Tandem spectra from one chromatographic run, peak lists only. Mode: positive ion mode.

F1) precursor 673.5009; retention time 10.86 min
# mz,abundance
673.497,100
335.219,10
671.515,8
391.248,5
175.132,4
651.779,3
670.437,3
195.097,3
339.297,2
664.836,2
364.206,2
392.255,2
138.130,2
82.947,2
194.076,2
585.542,2
616.577,2
141.092,2
184.067,2
192.817,2
311.257,2
439.115,2
312.199,2
671.560,2
442.908,2
586.531,2
637.502,2
573.412,2
313.274,2
631.400,2
669.414,2
669.606,1
531.422,1
576.503,1
655.402,1

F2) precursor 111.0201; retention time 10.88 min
# mz,abundance
106.014,100
97.006,46
100.013,37
87.004,28
88.024,23
109.022,23
107.009,19
101.009,19

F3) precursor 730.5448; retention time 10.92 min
# mz,abundance
184.073,100
730.541,20
339.287,19
728.559,15
185.075,6
390.279,6
587.547,4
340.291,4
125.001,4
591.531,3
727.549,3
588.544,3
589.556,3

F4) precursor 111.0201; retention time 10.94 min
# mz,abundance
97.010,100
106.017,22
100.007,21
98.011,18
111.019,18
88.005,15
99.861,8

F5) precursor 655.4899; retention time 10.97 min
# mz,abundance
655.491,100
653.473,8
337.274,5
652.453,4
319.227,4
375.246,3
653.531,3
171.012,2
90.978,2
223.166,2
387.206,2
632.874,2
608.040,2
652.414,2
637.505,2
301.223,2
282.261,2
302.215,2
653.332,2
554.371,1
616.482,1
221.187,1
317.200,1
335.267,1
520.837,1
413.180,1
492.140,1
544.403,1
233.109,1
255.007,1
295.148,1
319.974,1
444.724,1
555.372,1
562.222,1
578.548,1

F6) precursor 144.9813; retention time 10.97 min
# mz,abundance
121.965,100
144.979,66
131.959,24
104.046,14
116.971,9
116.952,7
117.957,7
85.040,7
124.014,4
123.964,4

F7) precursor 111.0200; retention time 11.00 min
# mz,abundance
88.004,100
97.007,56
106.014,56
100.991,19
98.008,13
78.997,12

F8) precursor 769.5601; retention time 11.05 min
# mz,abundance
184.072,100
627.531,35
629.552,17
766.532,12
624.502,11
341.306,11
628.539,10
625.506,8
630.548,6
767.570,6
195.004,4
626.515,3
185.073,3
203.181,3
124.999,3
623.497,2
146.981,2
709.515,2
342.305,2
707.509,2

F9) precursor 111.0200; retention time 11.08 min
# mz,abundance
97.009,100
88.005,37
100.015,29
99.952,19
109.011,18
78.998,17
83.997,17
93.044,14
106.016,13
99.011,6

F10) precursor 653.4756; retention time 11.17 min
# mz,abundance
653.473,100
317.208,15
373.233,6
126.140,3
184.939,2
651.465,2
651.537,2
259.239,2
537.296,2
184.072,2
301.220,2
461.545,2
267.263,2
306.276,2
374.228,2
119.085,2
144.933,1
258.002,1
282.859,1
650.503,1
544.682,1
291.299,1
651.337,1
319.216,1
648.807,1
649.496,1
157.084,1
337.271,1
375.255,1
500.482,1
593.200,1
611.511,1
219.057,1
257.033,1
286.279,1
363.162,1

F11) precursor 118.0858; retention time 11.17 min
# mz,abundance
118.084,100
117.961,39
116.970,21
117.862,8

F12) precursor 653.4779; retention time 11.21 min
# mz,abundance
653.473,100
317.206,11
651.523,7
373.231,5
318.207,4
282.259,3
209.079,3
337.014,3
333.134,3
622.900,3
467.328,3
505.938,3
275.200,2
281.301,2
374.241,2
117.957,2
112.084,2
419.285,2
563.840,2
543.471,2
635.654,2
355.794,2
283.855,2
619.518,2
648.001,2
651.411,2
138.056,2
164.918,2
190.113,2
651.621,2
651.449,2
181.084,1
317.972,1
650.464,1

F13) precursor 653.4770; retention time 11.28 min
# mz,abundance
653.471,100
317.209,9
651.528,4
318.204,4
319.216,3
175.134,3
375.252,3
651.442,3
164.926,2
266.984,2
321.242,2
321.219,2
125.093,2
609.538,2
245.218,2
343.184,2
341.298,2
383.016,2
131.084,2
599.491,2
211.057,2
133.099,2
311.290,2
337.107,2
119.960,2
232.209,2
302.209,2
494.453,2
593.456,2
634.597,2
373.239,2
495.875,2
338.272,1
651.730,1

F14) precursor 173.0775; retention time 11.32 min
# mz,abundance
173.079,100
130.056,9
140.969,6
130.026,5
154.944,4

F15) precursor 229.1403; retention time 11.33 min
# mz,abundance
229.141,100
188.975,11
189.107,9
213.115,9
163.966,7
145.930,7
145.956,6
161.074,6
181.973,6
134.961,6
101.074,5
188.129,5
213.086,5
161.110,4
214.115,3

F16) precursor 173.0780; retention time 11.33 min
# mz,abundance
173.080,100
130.060,20
158.056,11
150.018,8
131.064,4

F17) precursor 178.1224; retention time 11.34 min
# mz,abundance
178.120,100
153.934,8
91.053,6
110.068,5
137.073,5
138.073,5
119.046,4
150.107,3

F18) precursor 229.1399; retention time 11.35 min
# mz,abundance
229.141,100
189.109,20
155.056,11
135.090,11
145.951,9
127.049,9
210.884,9
211.124,8
188.059,7
195.105,7
213.120,7
216.028,7
148.085,6
167.068,6
175.083,5

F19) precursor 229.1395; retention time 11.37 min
# mz,abundance
229.141,100
189.114,12
148.086,10
159.964,6
147.951,6
181.970,5
201.120,5

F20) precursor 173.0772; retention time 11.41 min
# mz,abundance
173.078,100
130.059,28
158.085,12
90.976,8

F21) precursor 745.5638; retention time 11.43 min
# mz,abundance
184.072,100
603.535,23
605.547,12
604.538,9
742.572,9
745.571,9
385.273,9
601.505,6
185.074,5
606.561,5
600.502,4
743.578,4
124.999,3
337.269,2
266.281,2
359.268,2
741.528,2

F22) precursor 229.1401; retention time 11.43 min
# mz,abundance
229.139,100
211.121,17
145.964,12
193.157,10
189.091,9
149.059,9
163.110,9
160.965,8
155.086,8
117.983,8
188.087,6
186.107,6

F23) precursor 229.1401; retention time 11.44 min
# mz,abundance
229.140,100
186.978,13
142.993,8
189.111,7
146.097,6
146.069,6
149.073,6
211.117,6
121.975,5
118.976,5
201.120,5
119.975,5
185.887,5
210.097,4

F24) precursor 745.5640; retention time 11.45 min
# mz,abundance
184.073,100
603.534,20
385.271,20
604.534,10
364.262,9
605.547,8
742.570,5
601.511,5
185.078,5
600.511,5
279.270,4
607.515,4
386.274,4
742.521,4
606.544,3
266.281,2
508.291,2
743.581,2
359.255,2
125.000,2

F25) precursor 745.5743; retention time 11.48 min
# mz,abundance
184.073,100
385.272,50
603.531,19
604.541,14
364.262,12
742.574,12
605.546,11
607.507,10
279.265,9
386.275,6
606.547,4
743.577,4
600.509,4
121.100,4
508.277,4
124.997,4
266.282,3
135.116,3
365.268,3
361.268,3
354.277,3
608.515,3
578.520,2
107.085,2
147.119,2
137.132,2
601.509,2

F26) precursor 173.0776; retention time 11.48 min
# mz,abundance
173.078,100
130.062,17
157.081,10

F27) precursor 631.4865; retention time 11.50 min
# mz,abundance
631.492,100
629.475,23
629.548,3
376.252,3
319.218,3
575.415,2
629.404,2
378.120,2
216.150,2
258.866,2
628.531,2
629.947,2
146.108,2
300.060,2
608.956,2
213.143,2
337.257,2
280.037,1
581.493,1
629.863,1
265.208,1
550.654,1
337.286,1
275.004,1
629.306,1
318.229,1
373.223,1
394.316,1
575.501,1
585.491,1
585.524,1
586.537,1
274.096,1
583.471,1
617.468,1
293.212,1

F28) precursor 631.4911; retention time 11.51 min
# mz,abundance
631.488,100
629.468,20
375.247,4
319.228,4
629.553,3
629.377,3
239.230,3
628.545,3
406.337,3
337.321,2
300.081,2
293.207,2
464.086,2
186.071,2
109.097,2
266.290,2
291.202,2
314.278,2
320.228,2
259.168,2
336.255,2
445.104,2
629.295,2
628.471,2
418.748,2
471.421,2
586.540,2
300.063,2
376.954,2
527.356,2
611.517,1
334.243,1
177.162,1
373.097,1
587.408,1

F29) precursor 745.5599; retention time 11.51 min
# mz,abundance
184.073,100
385.274,47
603.536,33
364.260,17
604.538,13
607.504,12
386.276,11
745.565,10
605.549,9
742.569,9
185.074,6
124.999,4
123.117,4
606.547,4
279.268,4
743.529,4
601.520,4
508.277,4
97.102,4
577.524,3
608.513,3
121.101,3
509.283,3
119.087,3
600.497,3
743.577,3
266.283,3
263.233,2
265.256,2
131.087,2
133.099,2
306.271,2
313.277,2

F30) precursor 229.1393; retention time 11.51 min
# mz,abundance
229.139,100
148.084,12
85.062,12
172.082,8
141.988,8
184.885,7
119.976,7
215.119,7
186.091,6
211.132,6
190.089,6
213.109,6
183.092,6
163.969,5
149.060,5
181.971,5

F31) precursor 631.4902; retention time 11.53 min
# mz,abundance
631.486,100
629.478,21
628.479,5
629.556,4
319.229,4
628.534,4
612.434,3
137.131,3
433.007,3
547.363,3
133.081,3
295.155,2
359.261,2
306.722,2
375.247,2
243.231,2
293.200,2
313.279,2
373.240,2
583.016,2
614.369,2
628.088,2
202.165,2
279.241,2
626.939,2
629.098,2
362.166,2
398.104,2
587.486,2
617.527,2
585.521,2
602.974,2
629.352,2
320.217,2
371.101,2

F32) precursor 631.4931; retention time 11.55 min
# mz,abundance
631.490,100
629.480,29
629.557,6
585.410,5
373.247,5
375.257,5
137.096,5
242.204,5
465.714,5
282.983,4
628.462,4
225.029,4
181.052,4
315.274,4
319.218,4
615.123,3
267.993,3
313.164,3
526.722,3
101.069,3
585.561,3
191.179,3
123.048,3
319.163,3
335.248,3
363.287,3
585.470,3
333.237,3
294.209,2
247.242,2
294.881,2
447.379,2
585.528,2
218.966,2
291.184,2
313.266,2

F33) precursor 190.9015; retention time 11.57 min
# mz,abundance
125.070,100
148.924,82
167.963,76
107.058,71
190.903,66
164.107,63
84.042,61
172.064,61
151.112,58
150.115,55
153.068,53
120.053,50
148.091,50
151.086,45
175.041,32

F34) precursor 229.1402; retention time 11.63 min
# mz,abundance
229.141,100
148.085,10
189.114,10
160.086,6
187.107,5
212.125,4
145.951,4
149.067,4
184.887,4
131.059,4
181.972,4
164.959,3
211.124,3
212.169,3
175.095,3

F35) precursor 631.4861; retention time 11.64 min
# mz,abundance
629.474,100
631.492,84
293.211,5
629.326,5
317.211,4
628.546,4
319.220,4
618.361,3
415.319,3
313.276,3
615.505,3
629.545,3
412.470,3
628.449,3
297.043,3
373.230,3
97.100,3
341.306,3
627.317,3
525.185,3
205.005,3
312.271,3
339.265,3
361.030,2
527.357,2
628.209,2
153.129,2
337.276,2
177.102,2
302.802,2
320.230,2
294.193,2
403.172,2
629.299,2

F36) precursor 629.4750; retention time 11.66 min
# mz,abundance
629.474,100
317.211,6
627.541,5
585.533,4
375.253,4
109.107,3
626.517,3
357.072,3
373.233,3
603.642,3
626.356,3
119.085,3
586.536,3
627.478,2
578.988,2
230.992,2
604.208,2
79.047,2
81.071,2
145.090,2
336.020,2
447.109,2
627.060,2
298.265,2
575.497,2
123.047,2
626.404,2
576.060,2
626.909,2
225.038,2
342.292,2
585.188,2
429.080,2

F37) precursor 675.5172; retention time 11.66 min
# mz,abundance
675.520,100
673.531,13
673.496,10
672.492,7
341.207,6
389.245,4
537.534,4
435.277,4
101.069,4
115.037,4
335.206,4
615.580,4
672.440,4
451.395,3
85.104,3
573.354,3
450.387,3
197.079,3
392.254,3
617.504,3
271.270,3
371.216,3
175.054,3
205.100,2
267.113,2
393.256,2
545.325,2
575.521,2
507.017,2
226.030,2
313.277,2
391.244,2
412.200,2
586.542,2
289.096,2
439.194,2

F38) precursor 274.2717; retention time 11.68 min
# mz,abundance
274.274,100
215.058,10
218.129,8
256.268,6
255.143,6
149.092,6
156.901,3

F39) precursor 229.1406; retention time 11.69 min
# mz,abundance
229.143,100
163.968,16
119.978,11
190.130,11
189.108,9
118.963,8
211.117,7
101.068,6
165.959,6
167.061,6
144.981,4
176.117,4
186.091,4
155.976,3

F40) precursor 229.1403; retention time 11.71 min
# mz,abundance
229.138,100
163.000,9
181.972,9
211.141,7
148.093,5
172.038,5
163.961,4

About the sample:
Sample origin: Mus musculus
Mass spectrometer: maXis
Study: CalTech murine model autism study
Keywords: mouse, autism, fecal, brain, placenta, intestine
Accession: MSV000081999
